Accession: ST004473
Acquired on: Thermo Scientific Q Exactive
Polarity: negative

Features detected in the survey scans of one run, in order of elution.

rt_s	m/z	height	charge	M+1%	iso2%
441	110.025	5.2e4	-	-	-
441	132.921	4.4e4	-	-	-
441	228.026	3.8e4	-	-	-
442	112.052	4.0e5	-	-	-
442	306.058	2.1e5	-	-	-
442	111.020	1.9e5	-	-	-
442	303.084	5.9e4	-	-	-
442	321.103	4.6e4	-	-	-
444	98.061	1.9e5	-	-	-
444	95.010	5.0e4	-	-	-
444	256.851	4.9e4	-	-	-
445	119.947	3.8e5	-	-	-
445	121.944	1.2e5	-	-	-
445	135.031	4.6e4	-	-	-
447	302.066	1.0e5	-	-	-
447	326.111	7.3e4	-	-	-
447	116.080	7.0e4	-	-	-
447	151.061	6.2e4	-	-	-
447	258.848	6.0e4	-	-	-
447	165.078	5.5e4	-	-	-
447	89.035	4.7e4	-	-	-
448	246.056	3.3e5	-	-	-
448	86.000	1.5e5	-	-	-
448	140.964	1.1e5	-	-	-
448	198.892	1.1e5	-	-	-
448	141.071	9.3e4	-	-	-
448	261.067	7.7e4	-	-	-
448	155.108	5.6e4	-	-	-
448	94.951	5.5e4	-	-	-
450	96.977	1.2e5	-	-	-
450	238.885	6.4e4	-	-	-
450	165.019	4.2e4	-	-	-
451	240.882	4.3e4	-	-	-
453	95.010	5.4e4	-	-	-
453	165.050	4.2e4	-	-	-
454	200.889	7.2e4	-	-	-
454	304.857	4.6e4	-	-	-
455	115.070	2.1e5	-	-	-
457	156.001	1.1e5	-	-	-
457	95.010	5.1e4	-	-	-
457	134.973	4.3e4	-	-	-
458	176.002	7.9e4	-	-	-
461	114.031	9.1e4	-	-	-
461	182.923	4.9e4	-	-	-
463	214.995	7.1e4	-	-	-
464	97.004	7.9e4	-	-	-
464	435.152	7.4e4	-	-	-
466	255.089	1.6e5	-	-	-
466	185.043	8.3e4	-	-	-
466	375.131	6.8e4	-	-	-
467	180.041	4.0e4	-	-	-
467	114.936	3.7e4	-	-	-
469	176.984	1.3e5	-	-	-
469	156.965	8.2e4	-	-	-
469	145.051	6.9e4	-	-	-
469	232.979	4.7e4	-	-	-
470	103.074	7.8e4	-	-	-
470	313.098	6.1e4	-	-	-
470	103.007	5.6e4	-	-	-
472	246.898	9.2e4	-	-	-
472	262.929	5.3e4	-	-	-
473	180.926	1.5e5	-	-	-
473	140.963	1.4e5	-	-	-
473	359.152	1.0e5	1	23	-
474	307.112	8.1e4	-	-	-
476	205.098	3.3e5	1	10	-
476	235.072	7.2e4	-	-	-
476	281.108	6.6e4	-	-	-
477	244.109	4.1e4	-	-	-
479	210.041	3.8e4	-	-	-
480	118.952	4.0e4	-	-	-
480	94.951	3.6e4	-	-	-
482	101.981	5.8e4	-	-	-
483	141.070	1.4e5	-	-	-
483	163.082	4.9e4	-	-	-
485	222.937	7.4e4	-	-	-
485	286.891	6.4e4	-	-	-
486	310.935	4.3e4	-	-	-
488	218.006	8.5e4	-	-	-
491	142.996	5.6e4	-	-	-
491	145.971	4.2e4	-	-	-
491	95.010	3.7e4	-	-	-
492	141.071	1.5e5	-	-	-
495	218.006	1.2e5	-	-	-
495	259.113	9.2e4	-	-	-
496	112.986	2.7e5	-	-	-
496	276.062	2.6e5	1	10	26
496	240.085	2.5e5	1	11	-
496	140.963	1.7e5	-	-	-
496	127.001	1.7e5	-	-	-
496	194.046	1.3e5	-	-	-
496	244.100	1.1e5	-	-	-
496	298.044	8.6e4	-	-	-
496	321.081	6.5e4	-	-	-
496	346.050	5.9e4	-	-	-
496	344.071	4.6e4	-	-	-
496	302.060	4.4e4	-	-	-
496	262.067	4.4e4	-	-	-
498	88.040	4.1e5	-	-	-
498	322.077	2.6e5	1	9	-
498	303.081	2.3e5	-	-	-
498	322.088	1.7e5	1	12	-
498	219.101	1.5e5	-	-	-
498	459.196	8.8e4	-	-	-
498	445.200	8.0e4	-	-	-
498	364.124	7.0e4	-	-	-
498	382.110	6.7e4	-	-	-
498	153.103	6.5e4	-	-	-
498	151.061	5.9e4	-	-	-
498	318.029	5.7e4	-	-	-
498	481.178	3.8e4	-	-	-
498	236.992	3.8e4	-	-	-
499	141.070	1.6e5	-	-	-
499	320.026	6.0e4	-	-	-
499	368.032	4.3e4	-	-	-
502	218.207	1.9e5	1	22	-
502	181.073	1.5e5	-	-	-
505	256.996	7.5e4	-	-	-
506	223.020	1.6e5	-	-	-
506	336.136	8.3e4	-	-	-
506	123.989	7.5e4	-	-	-
506	305.018	6.5e4	-	-	-
506	334.896	3.7e4	-	-	-
508	140.964	1.7e5	-	-	-
508	206.950	3.6e4	-	-	-
509	141.071	1.6e5	-	-	-
509	100.986	4.4e4	-	-	-
511	139.015	7.3e4	-	-	-
511	268.924	3.7e4	-	-	-
512	152.996	3.1e5	-	-	-
512	204.971	2.2e5	-	-	-
512	162.960	2.1e5	-	-	-
512	228.932	1.6e5	-	-	-
512	143.991	1.2e5	-	-	-
512	270.943	1.2e5	-	-	-
512	246.981	1.1e5	-	-	-
512	188.939	9.4e4	-	-	-
512	286.974	6.5e4	-	-	-
512	294.904	6.0e4	-	-	-
512	240.964	4.8e4	-	-	-
514	280.957	4.4e4	-	-	-
515	145.050	5.7e4	-	-	-
516	94.005	9.4e4	-	-	-
516	72.009	7.3e4	-	-	-
516	331.029	6.4e4	-	-	-
518	105.989	3.5e5	-	-	-
518	225.064	3.4e5	1	16	-
518	307.068	1.3e5	-	-	-
518	128.045	7.2e4	-	-	-
518	283.023	5.5e4	-	-	-
519	183.102	9.3e4	-	-	-
519	115.007	8.5e4	-	-	-
519	218.093	8.4e4	-	-	-
519	160.062	8.3e4	-	-	-
519	159.093	6.9e4	-	-	-
519	199.134	5.1e4	-	-	-
519	114.936	5.0e4	-	-	-
521	126.905	4.2e5	-	-	-
521	142.066	2.8e5	-	-	-
521	171.103	2.6e5	-	-	-
521	140.963	1.7e5	-	-	-
521	253.033	1.6e5	-	-	-
521	169.087	1.4e5	-	-	-
521	412.126	1.0e5	-	-	-
521	288.060	7.9e4	-	-	-
521	238.040	7.8e4	-	-	-
521	130.066	7.3e4	-	-	-
521	148.952	6.7e4	-	-	-
521	157.077	6.3e4	-	-	-
521	134.025	5.3e4	-	-	-
521	407.172	5.2e4	-	-	-
521	379.045	5.2e4	-	-	-
521	205.067	5.0e4	-	-	-
521	163.063	4.8e4	-	-	-
521	186.056	4.4e4	-	-	-
521	219.007	4.3e4	-	-	-
521	451.136	4.1e4	-	-	-
521	160.936	4.0e4	-	-	-
521	76.039	3.9e4	-	-	-
522	260.059	3.5e5	1	10	-
522	390.144	3.1e5	1	20	-
522	249.049	3.0e5	-	-	-
522	368.162	2.2e5	1	26	-
522	261.041	2.1e5	-	-	-
522	134.866	2.1e5	-	-	-
522	130.051	2.0e5	-	-	-
522	135.971	1.5e5	-	-	-
522	280.013	1.3e5	-	-	-
522	131.071	1.2e5	-	-	-
522	328.078	1.1e5	-	-	-
522	262.049	1.1e5	-	-	-
522	95.025	1.1e5	-	-	-
522	429.154	1.1e5	-	-	-
522	127.897	1.0e5	-	-	-
522	550.149	9.2e4	-	-	-
522	344.026	8.6e4	-	-	-
522	352.039	8.1e4	-	-	-
522	385.070	7.7e4	-	-	-
522	263.038	7.1e4	-	-	-
522	299.070	7.0e4	-	-	-
522	338.037	6.8e4	-	-	-
522	158.939	5.5e4	-	-	-
522	155.071	5.3e4	-	-	-
522	385.108	5.2e4	-	-	-
522	117.035	4.9e4	-	-	-
522	211.134	4.8e4	-	-	-
522	98.949	4.7e4	-	-	-
522	213.150	4.6e4	-	-	-
522	200.048	4.5e4	-	-	-
522	599.186	3.6e4	-	-	-
523	119.050	3.5e5	-	-	-
523	329.151	3.4e5	1	23	-
523	118.066	3.1e5	-	-	-
523	248.054	2.3e5	1	13	-
523	204.079	1.3e5	-	-	-
523	391.125	1.0e5	-	-	-
523	145.051	8.6e4	-	-	-
523	433.135	6.8e4	-	-	-
523	577.205	6.8e4	-	-	-
523	484.102	6.3e4	-	-	-
523	282.008	5.3e4	-	-	-
523	105.979	5.2e4	-	-	-
523	538.193	5.1e4	-	-	-
523	472.146	4.7e4	-	-	-
523	552.144	4.7e4	-	-	-
523	138.987	4.5e4	-	-	-
523	341.031	4.4e4	-	-	-
523	367.106	4.3e4	-	-	-
523	589.161	4.0e4	-	-	-
523	191.034	3.9e4	-	-	-
523	80.917	3.8e4	-	-	-
525	125.900	2.9e5	-	-	-
525	286.067	1.9e5	-	-	-
525	306.083	1.1e5	-	-	-
525	128.045	8.5e4	-	-	-
525	219.077	5.6e4	-	-	-
525	115.921	5.4e4	-	-	-
525	213.015	4.4e4	-	-	-
525	202.987	3.8e4	-	-	-
526	222.030	3.3e5	1	9	37
526	322.061	3.0e5	1	16	-
526	134.865	2.7e5	-	-	-
526	125.899	2.1e5	-	-	-
526	146.046	2.0e5	-	-	-
526	141.070	1.7e5	-	-	-
526	130.060	1.5e5	-	-	-
526	72.009	1.4e5	-	-	-
526	146.061	1.1e5	-	-	-
526	147.102	9.6e4	-	-	-
526	302.107	7.3e4	-	-	-
526	114.936	6.5e4	-	-	-
526	125.036	5.7e4	-	-	-
526	343.032	5.6e4	-	-	-
526	147.031	5.3e4	-	-	-
526	136.862	5.3e4	-	-	-
526	239.060	5.2e4	-	-	-
526	156.005	5.2e4	-	-	-
526	427.118	4.8e4	-	-	-
526	390.294	4.7e4	-	-	-
526	116.934	4.4e4	-	-	-
526	166.062	4.1e4	-	-	-
528	136.863	1.3e5	-	-	-
528	280.050	1.2e5	-	-	-
528	233.155	1.2e5	-	-	-
528	233.057	8.2e4	-	-	-
528	278.000	7.2e4	-	-	-
528	457.097	7.0e4	-	-	-
528	232.069	6.9e4	-	-	-
528	180.067	5.3e4	-	-	-
528	262.023	4.4e4	-	-	-
528	449.084	4.3e4	-	-	-
528	180.030	4.3e4	-	-	-
528	121.072	4.3e4	-	-	-
528	582.199	4.1e4	-	-	-
529	127.040	9.9e4	-	-	-
529	146.989	6.1e4	-	-	-
529	404.064	4.4e4	-	-	-
529	111.045	4.0e4	-	-	-
529	158.989	3.8e4	-	-	-
531	137.036	1.3e5	-	-	-
531	189.070	7.7e4	-	-	-
531	362.054	4.9e4	-	-	-
531	166.081	3.6e4	-	-	-
532	236.971	1.2e5	-	-	-
532	220.996	7.8e4	-	-	-
532	151.061	7.0e4	-	-	-
532	327.995	4.2e4	-	-	-
532	93.046	3.8e4	-	-	-
533	376.000	4.1e4	-	-	-
535	310.029	9.7e4	-	-	-
535	260.083	7.7e4	-	-	-
535	235.974	7.0e4	-	-	-
536	140.964	1.3e5	-	-	-
536	143.021	1.2e5	-	-	-
536	196.073	6.0e4	-	-	-
536	114.936	4.5e4	-	-	-
538	180.926	6.5e4	-	-	-
538	299.006	5.5e4	-	-	-
539	130.040	2.3e5	-	-	-
539	228.932	1.1e5	-	-	-
539	188.939	8.5e4	-	-	-
539	256.996	6.8e4	-	-	-
539	270.942	6.6e4	-	-	-
539	166.014	5.6e4	-	-	-
539	216.901	3.6e4	-	-	-
541	123.989	6.8e4	-	-	-
541	110.036	4.3e4	-	-	-
541	286.974	4.1e4	-	-	-
541	246.898	4.0e4	-	-	-
542	190.051	5.5e4	-	-	-
543	242.078	2.6e5	1	13	-
543	143.071	2.0e5	-	-	-
543	411.107	1.1e5	-	-	-
543	159.086	9.8e4	-	-	-
543	207.077	4.4e4	-	-	-
543	162.056	4.0e4	-	-	-
545	357.109	2.6e5	1	22	-
545	317.148	2.2e5	-	-	-
545	215.065	1.9e5	-	-	-
545	150.002	1.2e5	-	-	-
545	90.028	1.1e5	-	-	-
545	279.233	9.7e4	-	-	-
545	213.186	7.5e4	-	-	-
545	328.069	6.7e4	-	-	-
545	421.226	6.6e4	-	-	-
545	89.926	5.8e4	-	-	-
545	228.205	5.4e4	-	-	-
545	126.020	5.4e4	-	-	-
546	204.055	1.8e5	-	-	-
546	448.196	1.4e5	-	-	-
546	246.028	1.3e5	-	-	-
546	269.212	1.2e5	-	-	-
546	122.022	9.8e4	-	-	-
546	120.020	7.3e4	-	-	-
546	74.024	7.0e4	-	-	-
546	250.112	6.5e4	-	-	-
546	136.991	5.8e4	-	-	-
546	267.233	4.9e4	-	-	-
548	246.066	2.2e5	-	-	-
548	113.061	2.0e5	-	-	-
548	272.099	1.8e5	-	-	-
548	323.157	1.2e5	-	-	-
548	317.139	1.2e5	-	-	-
548	199.055	1.1e5	-	-	-
548	294.094	1.0e5	-	-	-
548	190.043	9.0e4	-	-	-
548	299.138	8.1e4	-	-	-
548	389.128	6.8e4	-	-	-
548	227.075	5.6e4	-	-	-
549	253.217	1.8e5	-	-	-
549	317.102	1.6e5	-	-	-
549	359.150	1.4e5	-	-	-
549	293.176	1.3e5	-	-	-
549	159.066	8.8e4	-	-	-
549	185.118	8.3e4	-	-	-
549	365.167	8.2e4	-	-	-
549	307.047	7.0e4	-	-	-
549	436.240	5.1e4	-	-	-
549	127.898	5.0e4	-	-	-
549	126.056	5.0e4	-	-	-
550	214.070	3.1e5	-	-	-
550	188.046	2.6e5	-	-	-
550	228.064	1.4e5	-	-	-
550	120.016	1.2e5	-	-	-
550	268.122	1.1e5	-	-	-
550	138.988	1.1e5	-	-	-
550	310.042	7.3e4	-	-	-
550	297.153	6.0e4	-	-	-
550	450.191	5.7e4	-	-	-
550	114.936	5.4e4	-	-	-
550	343.172	5.3e4	-	-	-
552	130.066	3.2e5	-	-	-
552	252.083	2.1e5	-	-	-
552	130.102	1.8e5	-	-	-
552	276.044	1.3e5	-	-	-
552	269.249	1.3e5	-	-	-
552	265.148	8.7e4	-	-	-
552	99.047	7.5e4	-	-	-
552	243.062	7.4e4	-	-	-
552	161.036	6.4e4	-	-	-
552	72.009	6.3e4	-	-	-
552	294.010	6.1e4	-	-	-
552	339.200	6.0e4	-	-	-
552	190.108	5.6e4	-	-	-
552	115.921	5.5e4	-	-	-
552	248.057	5.3e4	-	-	-
552	381.115	5.0e4	-	-	-
552	198.075	4.9e4	-	-	-
553	179.038	4.4e5	-	-	-
553	130.109	2.8e5	-	-	-
553	241.217	1.5e5	-	-	-
553	311.169	1.4e5	-	-	-
553	417.322	1.4e5	1	38	-
553	130.067	8.8e4	-	-	-
553	130.053	6.6e4	-	-	-
553	248.024	6.0e4	-	-	-
553	165.041	5.1e4	-	-	-
553	227.078	4.9e4	-	-	-
553	289.080	4.5e4	-	-	-
553	76.031	4.4e4	-	-	-
